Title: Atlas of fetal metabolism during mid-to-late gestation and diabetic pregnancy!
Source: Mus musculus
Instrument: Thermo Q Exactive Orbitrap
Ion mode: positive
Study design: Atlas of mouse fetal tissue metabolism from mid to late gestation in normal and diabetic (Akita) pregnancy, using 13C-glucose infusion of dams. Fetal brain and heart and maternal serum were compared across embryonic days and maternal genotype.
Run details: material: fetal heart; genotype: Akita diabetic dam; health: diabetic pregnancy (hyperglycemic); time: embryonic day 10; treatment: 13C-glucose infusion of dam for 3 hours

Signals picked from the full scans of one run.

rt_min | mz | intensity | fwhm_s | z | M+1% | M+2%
3.84 | 180.0324 | 4.8e4 | 37 | - | - | -
3.84 | 258.1549 | 3.9e4 | 47 | - | - | -
3.84 | 101.0713 | 3.7e4 | 214 | - | - | -
3.84 | 136.0467 | 3.4e4 | 31 | - | - | -
3.84 | 293.2581 | 2.9e4 | 22 | - | - | -
3.84 | 143.0814 | 2.8e4 | 94 | - | - | -
3.84 | 208.0637 | 2.4e4 | 46 | - | - | -
3.84 | 117.0660 | 2.1e4 | 31 | - | - | -
3.84 | 212.1115 | 1.9e4 | 45 | - | - | -
3.84 | 135.0756 | 1.7e4 | 25 | - | - | -
3.89 | 300.1202 | 1.8e5 | 69 | 1 | 11 | -
3.89 | 166.0726 | 1.3e5 | 40 | - | - | -
3.89 | 212.1047 | 7.6e4 | 90 | - | - | -
3.89 | 325.1533 | 4.6e4 | 34 | - | - | -
3.89 | 210.1141 | 3.6e4 | 16 | - | - | -
3.89 | 152.0375 | 3.2e4 | 50 | - | - | -
3.89 | 126.0662 | 3.0e4 | 65 | - | - | -
3.89 | 166.0973 | 2.7e4 | 150 | - | - | -
3.89 | 408.1832 | 2.7e4 | 19 | - | - | -
3.89 | 182.0560 | 2.4e4 | 97 | - | - | -
3.89 | 316.1613 | 2.4e4 | 57 | - | - | -
3.89 | 401.2468 | 2.3e4 | 94 | - | - | -
3.89 | 181.0607 | 2.1e4 | 66 | - | - | -
3.94 | 114.0552 | 2.5e5 | 43 | 1 | 6 | -
3.94 | 166.1104 | 1.4e5 | 28 | - | - | -
3.94 | 237.0866 | 1.4e5 | 22 | - | - | -
3.94 | 302.1382 | 1.3e5 | 81 | - | - | -
3.94 | 166.0284 | 1.1e5 | 22 | - | - | -
3.94 | 166.0803 | 1.1e5 | 25 | - | - | -
3.94 | 385.1962 | 8.4e4 | 34 | - | - | -
3.94 | 294.1540 | 7.5e4 | 31 | 1 | 30 | -
3.94 | 241.1278 | 7.4e4 | 43 | - | - | -
3.94 | 167.1140 | 6.9e4 | 31 | - | - | -
3.94 | 166.0647 | 6.9e4 | 31 | - | - | -
3.94 | 226.0819 | 5.7e4 | 43 | - | - | -
3.94 | 167.0330 | 4.5e4 | 34 | - | - | -
3.94 | 168.0903 | 4.3e4 | 25 | - | - | -
3.94 | 169.0606 | 3.5e4 | 56 | - | - | -
3.94 | 168.0323 | 3.3e4 | 43 | - | - | -
3.94 | 131.0492 | 3.2e4 | 21 | - | - | -
3.94 | 144.1745 | 3.0e4 | 13 | - | - | -
3.94 | 652.3748 | 2.3e4 | 19 | - | - | -
3.94 | 184.0516 | 2.3e4 | 31 | - | - | -
3.94 | 239.1023 | 2.1e4 | 28 | - | - | -
3.94 | 511.2078 | 1.9e4 | 28 | - | - | -
3.94 | 380.1909 | 1.9e4 | 34 | - | - | -
3.99 | 199.1565 | 2.8e5 | 25 | 2 | 25 | -
3.99 | 377.1733 | 2.6e5 | 25 | 1 | 17 | -
3.99 | 270.1542 | 1.9e5 | 40 | - | - | -
3.99 | 149.0807 | 1.8e5 | 37 | - | - | -
3.99 | 328.1765 | 1.6e5 | 31 | 1 | 18 | -
3.99 | 198.1334 | 9.3e4 | 37 | - | - | -
3.99 | 212.0615 | 8.8e4 | 115 | - | - | -
3.99 | 103.0546 | 5.4e4 | 25 | - | - | -
3.99 | 149.0597 | 5.4e4 | 25 | - | - | -
3.99 | 210.0501 | 5.3e4 | 25 | - | - | -
3.99 | 404.2176 | 5.1e4 | 25 | - | - | -
3.99 | 324.1282 | 4.1e4 | 40 | - | - | -
3.99 | 300.1740 | 4.0e4 | 34 | - | - | -
3.99 | 150.0761 | 3.6e4 | 34 | - | - | -
3.99 | 190.0860 | 3.3e4 | 18 | - | - | -
3.99 | 207.1127 | 2.9e4 | 18 | - | - | -
3.99 | 266.1385 | 2.9e4 | 106 | - | - | -
3.99 | 201.0731 | 2.7e4 | 59 | - | - | -
3.99 | 365.2062 | 2.1e4 | 107 | - | - | -
3.99 | 336.1917 | 2.1e4 | 25 | - | - | -
3.99 | 207.0395 | 2.0e4 | 37 | - | - | -
3.99 | 225.0979 | 1.7e4 | 28 | - | - | -
3.99 | 186.1851 | 1.5e4 | 15 | - | - | -
4.04 | 241.1542 | 2.5e5 | 163 | 1 | 15 | -
4.04 | 216.1228 | 8.5e4 | 24 | - | - | -
4.04 | 148.1331 | 8.3e4 | 18 | - | - | -
4.04 | 476.2288 | 6.9e4 | 18 | - | - | -
4.04 | 252.1231 | 6.9e4 | 81 | - | - | -
4.04 | 302.1591 | 6.8e4 | 28 | - | - | -
4.04 | 166.0920 | 6.7e4 | 21 | - | - | -
4.04 | 131.0703 | 6.6e4 | 37 | - | - | -
4.04 | 164.0374 | 6.5e4 | 46 | - | - | -
4.04 | 143.1178 | 6.1e4 | 24 | - | - | -
4.04 | 311.1502 | 5.8e4 | 31 | - | - | -
4.04 | 212.1314 | 4.9e4 | 66 | - | - | -
4.04 | 167.1164 | 4.4e4 | 24 | - | - | -
4.04 | 118.0653 | 4.2e4 | 28 | - | - | -
4.04 | 167.0970 | 4.0e4 | 21 | - | - | -
4.04 | 166.0775 | 3.6e4 | 43 | - | - | -
4.04 | 367.1020 | 3.3e4 | 53 | - | - | -
4.04 | 366.0986 | 2.5e4 | 56 | - | - | -
4.04 | 152.0704 | 2.5e4 | 68 | - | - | -
4.04 | 211.1077 | 2.1e4 | 47 | - | - | -
4.04 | 189.0448 | 2.1e4 | 18 | - | - | -
4.04 | 450.1891 | 2.1e4 | 50 | - | - | -
4.09 | 160.0967 | 3.3e5 | 72 | 1 | 9 | -
4.09 | 400.1604 | 1.5e5 | 34 | 1 | 16 | -
4.09 | 446.2182 | 1.4e5 | 21 | 1 | 22 | -
4.09 | 333.1319 | 1.4e5 | 24 | - | - | -
4.09 | 205.0471 | 1.3e5 | 37 | - | - | -
4.09 | 166.1428 | 6.9e4 | 21 | - | - | -
4.09 | 298.1141 | 6.1e4 | 53 | - | - | -
4.09 | 125.0710 | 5.8e4 | 321 | - | - | -
4.09 | 329.0837 | 4.5e4 | 37 | - | - | -
4.09 | 137.0749 | 4.4e4 | 12 | - | - | -
4.09 | 445.2219 | 4.2e4 | 15 | - | - | -
4.09 | 332.1361 | 3.9e4 | 21 | - | - | -
4.09 | 514.2091 | 3.6e4 | 18 | - | - | -
4.09 | 184.1459 | 3.5e4 | 31 | - | - | -
4.09 | 167.1480 | 3.5e4 | 34 | - | - | -
4.09 | 137.0852 | 3.4e4 | 18 | - | - | -
4.09 | 255.1343 | 3.1e4 | 24 | - | - | -
4.09 | 414.2127 | 3.1e4 | 31 | - | - | -
4.09 | 258.0807 | 3.1e4 | 25 | - | - | -
4.09 | 327.1801 | 3.0e4 | 24 | - | - | -
4.09 | 595.1545 | 2.9e4 | 50 | - | - | -
4.09 | 337.1961 | 2.8e4 | 34 | - | - | -
4.09 | 184.1092 | 2.7e4 | 31 | - | - | -
4.09 | 319.0954 | 2.6e4 | 25 | - | - | -
4.09 | 189.1021 | 2.4e4 | 24 | - | - | -
4.09 | 173.0556 | 2.3e4 | 24 | - | - | -
4.09 | 200.0680 | 2.0e4 | 31 | - | - | -
4.14 | 298.1663 | 3.8e5 | 28 | 1 | 12 | -
4.14 | 281.1397 | 3.4e5 | 28 | 1 | 11 | -
4.14 | 101.0601 | 1.8e5 | 31 | - | - | -
4.14 | 159.0626 | 1.7e5 | 28 | - | - | -
4.14 | 303.1215 | 1.7e5 | 25 | - | - | -
4.14 | 297.1700 | 9.6e4 | 28 | - | - | -
4.14 | 263.1096 | 9.2e4 | 40 | - | - | -
4.14 | 384.2027 | 6.7e4 | 37 | - | - | -
4.14 | 183.0415 | 6.2e4 | 53 | - | - | -
4.14 | 137.0862 | 4.7e4 | 25 | - | - | -
4.14 | 83.0497 | 4.2e4 | 28 | - | - | -
4.14 | 137.1233 | 3.3e4 | 28 | - | - | -
4.14 | 469.2053 | 2.8e4 | 18 | - | - | -
4.14 | 163.1067 | 2.2e4 | 22 | - | - | -
4.14 | 169.1334 | 2.1e4 | 43 | - | - | -
4.14 | 117.1024 | 2.0e4 | 44 | - | - | -
4.14 | 271.1576 | 1.7e4 | 34 | - | - | -
4.19 | 280.1437 | 7.5e4 | 25 | - | - | -
4.19 | 302.1251 | 5.0e4 | 25 | - | - | -
4.19 | 139.0977 | 4.7e4 | 25 | - | - | -
4.19 | 263.1290 | 1.8e4 | 22 | - | - | -
4.19 | 253.1437 | 1.4e4 | 12 | - | - | -
4.24 | 180.0687 | 1.2e5 | 28 | - | - | -
4.24 | 200.2371 | 1.0e5 | 40 | - | - | -
4.24 | 227.1386 | 6.9e4 | 50 | - | - | -
4.24 | 254.1399 | 5.7e4 | 25 | - | - | -
4.24 | 137.0999 | 4.0e4 | 25 | - | - | -
4.24 | 71.0498 | 3.4e4 | 28 | - | - | -
4.24 | 383.2046 | 2.6e4 | 40 | - | - | -
4.24 | 151.1117 | 1.6e4 | 28 | - | - | -
4.30 | 137.0624 | 4.4e4 | 25 | - | - | -
4.30 | 137.0377 | 3.8e4 | 28 | - | - | -
4.30 | 132.0793 | 3.5e4 | 35 | - | - | -
4.30 | 368.2077 | 3.4e4 | 22 | - | - | -
4.30 | 88.0669 | 3.4e4 | 13 | - | - | -
4.30 | 184.0604 | 1.8e4 | 25 | - | - | -
4.30 | 185.0668 | 1.7e4 | 32 | - | - | -
4.30 | 330.0590 | 1.6e4 | 34 | - | - | -
4.35 | 268.1749 | 2.2e5 | 22 | 1 | 11 | -
4.35 | 228.0975 | 2.1e5 | 47 | 1 | 17 | -
4.35 | 262.1644 | 1.9e5 | 50 | 1 | 14 | -
4.35 | 137.0457 | 1.7e5 | 62 | - | - | -
4.35 | 132.0958 | 1.6e5 | 35 | - | - | -
4.35 | 573.1727 | 1.0e5 | 62 | 1 | 28 | -
4.35 | 411.2375 | 7.7e4 | 28 | - | - | -
4.35 | 365.0953 | 6.4e4 | 53 | - | - | -
4.35 | 384.0671 | 6.3e4 | 53 | - | - | -
4.35 | 137.0978 | 6.1e4 | 31 | - | - | -
4.35 | 129.1024 | 5.9e4 | 16 | - | - | -
4.35 | 132.0944 | 5.4e4 | 53 | - | - | -
4.35 | 168.0401 | 5.0e4 | 34 | - | - | -
4.35 | 331.2220 | 4.9e4 | 53 | - | - | -
4.35 | 103.0505 | 4.8e4 | 25 | - | - | -
4.35 | 253.1287 | 3.1e4 | 53 | - | - | -
4.35 | 438.1956 | 2.9e4 | 19 | - | - | -
4.35 | 164.0667 | 2.7e4 | 34 | - | - | -
4.35 | 436.1962 | 2.6e4 | 22 | - | - | -
4.35 | 184.1694 | 2.2e4 | 19 | - | - | -
4.35 | 201.1232 | 1.7e4 | 37 | - | - | -
4.35 | 159.0276 | 1.5e4 | 16 | - | - | -
4.40 | 412.2338 | 2.9e5 | 28 | 1 | 19 | -
4.40 | 132.1178 | 2.6e5 | 22 | 1 | 7 | -
4.40 | 132.0860 | 2.5e5 | 13 | - | - | -
4.40 | 219.0971 | 1.2e5 | 53 | 1 | 20 | 22
4.40 | 442.2442 | 7.6e4 | 25 | - | - | -
4.40 | 382.1997 | 7.3e4 | 118 | - | - | -
4.40 | 174.0759 | 6.7e4 | 128 | - | - | -
4.40 | 198.0871 | 6.5e4 | 50 | - | - | -
4.40 | 173.1283 | 5.1e4 | 47 | - | - | -
4.40 | 420.1793 | 4.7e4 | 28 | - | - | -
4.40 | 241.0791 | 4.1e4 | 41 | - | - | -
4.40 | 255.2174 | 4.0e4 | 22 | - | - | -
4.40 | 161.0919 | 3.8e4 | 44 | - | - | -
4.40 | 231.1076 | 3.8e4 | 46 | - | - | -
4.40 | 111.0443 | 3.2e4 | 50 | - | - | -
4.40 | 319.1394 | 3.0e4 | 53 | - | - | -
4.40 | 413.3730 | 2.4e4 | 19 | - | - | -
4.40 | 387.0860 | 2.0e4 | 28 | - | - | -
4.46 | 132.0611 | 1.5e5 | 41 | - | - | -
4.46 | 192.0653 | 5.9e4 | 32 | - | - | -
4.46 | 132.1146 | 4.5e4 | 32 | - | - | -
4.46 | 350.1438 | 4.1e4 | 41 | - | - | -
4.46 | 226.1182 | 3.3e4 | 84 | - | - | -
4.46 | 314.1356 | 2.9e4 | 35 | - | - | -
4.46 | 297.1440 | 2.3e4 | 35 | - | - | -
4.46 | 307.0926 | 2.1e4 | 19 | - | - | -
4.46 | 441.2479 | 1.8e4 | 16 | - | - | -
4.51 | 168.0765 | 3.7e5 | 50 | 1 | 9 | -
4.51 | 197.1130 | 3.5e5 | 19 | 1 | 9 | -
4.51 | 132.0968 | 2.0e5 | 41 | - | - | -
4.51 | 120.1019 | 1.0e5 | 19 | - | - | -
4.51 | 231.0737 | 6.5e4 | 32 | - | - | -
4.51 | 132.1239 | 6.5e4 | 19 | - | - | -
4.51 | 204.1071 | 3.4e4 | 31 | - | - | -
4.51 | 261.1205 | 3.1e4 | 119 | - | - | -
4.51 | 299.1344 | 2.4e4 | 25 | - | - | -
4.56 | 132.0844 | 2.8e5 | 22 | 1 | 7 | -
4.56 | 124.0870 | 1.7e5 | 216 | - | - | -
4.56 | 200.1756 | 1.5e5 | 22 | - | - | -
4.56 | 204.1129 | 1.2e5 | 38 | - | - | -
4.56 | 204.1527 | 1.2e5 | 19 | - | - | -
4.56 | 76.0763 | 1.1e5 | 38 | - | - | -
4.56 | 204.1148 | 1.1e5 | 32 | - | - | -
4.56 | 118.0995 | 1.1e5 | 12 | - | - | -
4.56 | 132.1103 | 4.7e4 | 35 | - | - | -
4.56 | 268.1398 | 4.1e4 | 32 | - | - | -
4.56 | 122.0691 | 2.8e4 | 22 | - | - | -
4.56 | 444.2691 | 2.1e4 | 35 | - | - | -
4.61 | 187.1075 | 1.5e5 | 38 | - | - | -
4.61 | 204.0901 | 1.3e5 | 35 | - | - | -
4.61 | 132.1417 | 1.3e5 | 19 | - | - | -
4.61 | 372.2425 | 1.0e5 | 115 | - | - | -
4.61 | 132.1214 | 8.6e4 | 47 | - | - | -
4.61 | 618.3901 | 7.5e4 | 32 | 1 | 43 | -
4.61 | 102.0665 | 6.8e4 | 31 | - | - | -
4.61 | 342.3107 | 5.7e4 | 25 | - | - | -
4.61 | 85.0282 | 5.0e4 | 25 | - | - | -
4.61 | 768.3977 | 4.9e4 | 35 | 1 | 38 | -
4.61 | 204.1104 | 4.8e4 | 41 | - | - | -
4.61 | 340.2950 | 4.4e4 | 19 | - | - | -
4.61 | 204.2001 | 4.3e4 | 41 | - | - | -
4.61 | 277.1752 | 4.1e4 | 38 | - | - | -
4.61 | 132.0897 | 4.0e4 | 38 | - | - | -
4.61 | 411.3571 | 3.8e4 | 32 | - | - | -
4.61 | 204.1625 | 3.6e4 | 35 | - | - | -
4.61 | 376.2321 | 3.1e4 | 28 | - | - | -
4.61 | 115.0868 | 2.6e4 | 19 | - | - | -
4.61 | 164.0826 | 2.0e4 | 19 | - | - | -
4.66 | 112.0508 | 3.2e5 | 25 | - | - | -
4.66 | 118.0811 | 2.5e5 | 34 | - | - | -
4.66 | 370.2329 | 1.8e5 | 41 | 1 | 21 | -
4.66 | 118.0681 | 1.3e5 | 13 | - | - | -
4.66 | 133.0991 | 1.0e5 | 47 | - | - | -
4.66 | 259.1031 | 9.4e4 | 34 | - | - | -
4.66 | 514.3111 | 5.7e4 | 31 | - | - | -
4.66 | 204.0824 | 4.7e4 | 22 | - | - | -
4.66 | 288.1224 | 3.8e4 | 56 | - | - | -
4.66 | 262.1103 | 3.2e4 | 44 | - | - | -
4.66 | 240.1085 | 2.2e4 | 34 | - | - | -
4.66 | 530.1410 | 2.2e4 | 19 | - | - | -
4.66 | 74.0970 | 2.1e4 | 65 | - | - | -
4.66 | 197.9806 | 2.0e4 | 25 | - | - | -
4.66 | 339.6204 | 1.5e4 | 35 | - | - | -
4.72 | 127.1230 | 2.6e5 | 22 | - | - | -
4.72 | 146.0810 | 2.5e5 | 50 | 1 | 8 | -
4.72 | 132.1186 | 2.5e5 | 19 | - | - | -
4.72 | 132.0864 | 1.9e5 | 13 | 1 | 11 | -
4.72 | 132.1060 | 1.2e5 | 47 | - | - | -
4.72 | 141.0656 | 8.4e4 | 41 | - | - | -
4.72 | 132.1086 | 6.6e4 | 47 | - | - | -
4.72 | 319.0540 | 5.4e4 | 28 | - | - | -
4.72 | 205.1207 | 5.2e4 | 38 | - | - | -
4.72 | 190.0820 | 4.1e4 | 31 | - | - | -
4.72 | 289.1176 | 4.1e4 | 56 | - | - | -
4.72 | 350.1913 | 3.1e4 | 38 | - | - | -
4.72 | 206.0667 | 2.5e4 | 141 | - | - | -
4.72 | 409.0676 | 2.2e4 | 28 | - | - | -
4.72 | 169.1333 | 2.0e4 | 84 | - | - | -
4.72 | 149.1171 | 1.7e4 | 28 | - | - | -
4.77 | 164.0916 | 1.6e5 | 41 | - | - | -
4.77 | 150.0776 | 1.1e5 | 35 | - | - | -
4.77 | 217.1179 | 1.0e5 | 60 | - | - | -
4.77 | 445.1640 | 9.8e4 | 69 | - | - | -
4.77 | 204.1308 | 9.4e4 | 38 | - | - | -
4.77 | 747.2698 | 6.3e4 | 35 | 1 | 42 | -
4.77 | 286.1585 | 5.6e4 | 41 | - | - | -
4.77 | 117.9836 | 5.6e4 | 35 | - | - | -
4.77 | 392.1476 | 5.4e4 | 53 | - | - | -
4.77 | 209.0684 | 4.9e4 | 59 | - | - | -
4.77 | 204.1030 | 3.8e4 | 38 | - | - | -
4.77 | 127.0502 | 3.0e4 | 72 | - | - | -
4.77 | 145.0494 | 2.9e4 | 31 | - | - | -
4.77 | 342.2014 | 2.9e4 | 85 | - | - | -
4.77 | 320.1808 | 2.7e4 | 22 | - | - | -
4.77 | 362.2162 | 2.7e4 | 28 | - | - | -
4.77 | 84.0813 | 2.4e4 | 22 | - | - | -
4.77 | 274.1753 | 2.3e4 | 22 | - | - | -
4.77 | 138.0491 | 2.2e4 | 44 | - | - | -
4.77 | 188.1108 | 2.2e4 | 28 | - | - | -
4.77 | 345.1848 | 2.1e4 | 25 | - | - | -
4.77 | 293.0542 | 2.0e4 | 19 | - | - | -
4.82 | 118.0520 | 3.7e5 | 28 | - | - | -
4.82 | 119.0835 | 2.1e5 | 35 | - | - | -
4.82 | 250.0505 | 2.0e5 | 141 | - | - | -
4.82 | 118.0777 | 1.8e5 | 25 | - | - | -
4.82 | 118.0952 | 1.6e5 | 35 | - | - | -
4.82 | 193.0945 | 1.2e5 | 65 | - | - | -
4.82 | 150.0514 | 9.2e4 | 19 | - | - | -
4.82 | 127.0614 | 8.7e4 | 34 | - | - | -
4.82 | 150.0088 | 8.4e4 | 16 | - | - | -
4.82 | 186.1600 | 5.6e4 | 22 | - | - | -
4.82 | 491.2528 | 4.8e4 | 31 | - | - | -
4.82 | 323.1377 | 4.8e4 | 22 | - | - | -
4.82 | 388.1893 | 4.3e4 | 25 | - | - | -
4.82 | 107.9671 | 3.6e4 | 28 | - | - | -
4.82 | 373.2458 | 3.4e4 | 103 | - | - | -
4.82 | 150.0708 | 3.3e4 | 22 | - | - | -
4.82 | 211.1439 | 2.2e4 | 62 | - | - | -
4.82 | 186.2214 | 1.8e4 | 53 | - | - | -
4.82 | 204.0977 | 1.6e4 | 31 | - | - | -
4.88 | 104.0532 | 1.7e5 | 32 | - | - | -
4.88 | 130.0498 | 1.3e5 | 60 | - | - | -
4.88 | 676.2079 | 1.2e5 | 34 | 1 | 53 | 18
4.88 | 201.1959 | 8.5e4 | 25 | - | - | -
4.88 | 222.1072 | 5.2e4 | 50 | - | - | -
4.88 | 204.1578 | 5.1e4 | 38 | - | - | -
4.88 | 204.0447 | 4.9e4 | 28 | - | - | -
4.88 | 140.0453 | 3.9e4 | 38 | - | - | -
4.88 | 336.1763 | 2.6e4 | 25 | - | - | -
4.88 | 765.2250 | 2.5e4 | 16 | - | - | -
4.88 | 190.0609 | 2.3e4 | 31 | - | - | -
4.88 | 341.0963 | 2.3e4 | 34 | - | - | -
4.93 | 118.0998 | 3.9e5 | 25 | - | - | -
4.93 | 118.1201 | 2.2e5 | 38 | - | - | -
4.93 | 118.1038 | 2.0e5 | 28 | - | - | -
4.93 | 150.0366 | 1.1e5 | 32 | - | - | -
4.93 | 151.0577 | 9.6e4 | 28 | - | - | -
4.93 | 150.0646 | 8.8e4 | 28 | - | - | -
4.93 | 150.0524 | 8.4e4 | 22 | - | - | -
4.93 | 127.0728 | 7.9e4 | 28 | - | - | -
4.93 | 176.1280 | 5.0e4 | 63 | - | - | -
4.93 | 150.0831 | 4.7e4 | 19 | - | - | -
4.93 | 102.0553 | 4.7e4 | 69 | - | - | -
4.93 | 263.1598 | 4.3e4 | 22 | - | - | -
4.93 | 456.1030 | 3.7e4 | 15 | - | - | -
4.93 | 339.0581 | 3.7e4 | 40 | - | - | -
4.93 | 136.0424 | 3.0e4 | 15 | - | - | -
4.93 | 183.1855 | 2.7e4 | 28 | - | - | -
4.93 | 124.0969 | 2.3e4 | 109 | - | - | -
4.93 | 450.2088 | 2.1e4 | 34 | - | - | -
4.98 | 343.1889 | 3.7e5 | 57 | 1 | 16 | -
4.98 | 118.0899 | 3.5e5 | 35 | - | - | -
4.98 | 361.1454 | 3.4e5 | 31 | 1 | 15 | -
4.98 | 315.1578 | 3.1e5 | 72 | 1 | 11 | -
4.98 | 155.0449 | 1.6e5 | 53 | - | - | -
4.98 | 189.0868 | 1.6e5 | 44 | 1 | 11 | -
4.98 | 416.1841 | 1.1e5 | 31 | 1 | 19 | -
4.98 | 118.0933 | 1.1e5 | 35 | - | - | -
4.98 | 280.1384 | 9.7e4 | 41 | - | - | -
4.98 | 284.0983 | 8.0e4 | 50 | - | - | -
4.98 | 235.1647 | 7.9e4 | 28 | - | - | -
4.98 | 269.0875 | 7.9e4 | 38 | - | - | -
4.98 | 262.1281 | 5.4e4 | 41 | - | - | -
4.98 | 146.0599 | 5.2e4 | 28 | - | - | -
4.98 | 151.0554 | 4.2e4 | 35 | - | - | -
4.98 | 119.0162 | 4.1e4 | 25 | - | - | -
4.98 | 150.0457 | 4.1e4 | 28 | - | - | -
4.98 | 153.0681 | 2.9e4 | 31 | - | - | -
4.98 | 301.0108 | 2.7e4 | 53 | - | - | -
4.98 | 149.0637 | 2.5e4 | 38 | - | - | -
4.98 | 176.1392 | 2.5e4 | 25 | - | - | -
4.98 | 81.0453 | 2.4e4 | 106 | - | - | -
4.98 | 236.1124 | 2.3e4 | 59 | - | - | -
4.98 | 133.0793 | 2.3e4 | 157 | - | - | -
4.98 | 312.1103 | 2.1e4 | 41 | - | - | -
5.03 | 118.1211 | 3.3e5 | 19 | - | - | -
5.03 | 118.0532 | 2.8e5 | 9 | - | - | -
5.03 | 213.1230 | 1.8e5 | 72 | - | - | -
5.03 | 118.0687 | 1.4e5 | 28 | - | - | -
5.03 | 150.0801 | 9.1e4 | 31 | - | - | -
5.03 | 150.1077 | 7.4e4 | 28 | - | - | -
5.03 | 319.1144 | 7.1e4 | 47 | - | - | -
5.03 | 150.0664 | 5.4e4 | 19 | - | - | -
5.03 | 428.0799 | 3.7e4 | 12 | - | - | -
5.03 | 150.0326 | 3.2e4 | 22 | - | - | -
5.03 | 461.0341 | 2.9e4 | 44 | - | - | -
5.03 | 183.0762 | 2.0e4 | 22 | - | - | -
5.03 | 420.1424 | 2.0e4 | 28 | - | - | -
5.03 | 167.1065 | 1.6e4 | 25 | - | - | -
5.08 | 141.0293 | 2.4e5 | 41 | - | - | -
5.08 | 154.0721 | 1.8e5 | 34 | - | - | -
5.08 | 140.0341 | 1.7e5 | 47 | - | - | -
5.08 | 312.0948 | 9.3e4 | 22 | - | - | -
5.08 | 543.2338 | 7.9e4 | 19 | - | - | -
5.08 | 184.0637 | 4.7e4 | 28 | - | - | -
5.08 | 661.0772 | 4.0e4 | 44 | - | - | -
5.08 | 113.0460 | 3.9e4 | 25 | - | - | -
5.08 | 436.1165 | 3.9e4 | 50 | - | - | -
5.08 | 106.0502 | 3.3e4 | 31 | - | - | -
5.08 | 237.1959 | 2.8e4 | 249 | - | - | -
5.08 | 113.0348 | 2.7e4 | 35 | - | - | -
5.08 | 251.1961 | 2.1e4 | 12 | - | - | -
